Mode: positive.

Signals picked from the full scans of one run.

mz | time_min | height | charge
100.013 | 6.66 | 6.1e0 | -
201.011 | 6.66 | 2.4e1 | -
112.962 | 6.66 | 1.7e1 | -
159.971 | 6.68 | 1.6e1 | -
139.968 | 6.68 | 7.5e0 | -
169.977 | 6.69 | 1.8e1 | -
185.990 | 6.70 | 1.9e1 | -
100.510 | 6.70 | 1.7e1 | -
114.971 | 6.71 | 1.4e1 | -
111.988 | 6.72 | 2.3e1 | -
303.885 | 6.73 | 8.1e0 | -
128.952 | 6.74 | 4.4e1 | -
139.995 | 6.75 | 1.3e1 | -
241.891 | 6.76 | 1.3e1 | -
201.008 | 6.76 | 2.3e1 | -
102.094 | 6.77 | 2.4e1 | -
126.967 | 6.78 | 6.1e0 | -
145.934 | 6.79 | 1.1e1 | -
185.986 | 6.80 | 1.6e1 | -
356.104 | 6.80 | 6.1e0 | -
158.003 | 6.81 | 1.7e1 | -
112.963 | 6.82 | 1.2e1 | -
184.990 | 6.83 | 9.1e0 | -
144.986 | 6.85 | 6.1e0 | -
202.003 | 6.86 | 6.1e0 | -
186.963 | 6.87 | 3.3e1 | -
169.981 | 6.87 | 1.8e1 | -
125.977 | 6.87 | 9.0e0 | -
126.962 | 6.88 | 8.1e0 | -
201.012 | 6.90 | 2.4e1 | -
143.963 | 6.90 | 1.4e1 | -
111.521 | 6.90 | 1.1e1 | -
145.955 | 6.90 | 1.1e1 | -
130.013 | 6.90 | 9.3e0 | -
176.976 | 6.92 | 7.1e0 | -
139.991 | 6.93 | 2.0e1 | -
169.985 | 6.93 | 1.5e1 | -
185.987 | 6.95 | 1.5e1 | -
145.937 | 6.95 | 7.1e0 | -
102.013 | 6.96 | 7.1e0 | -
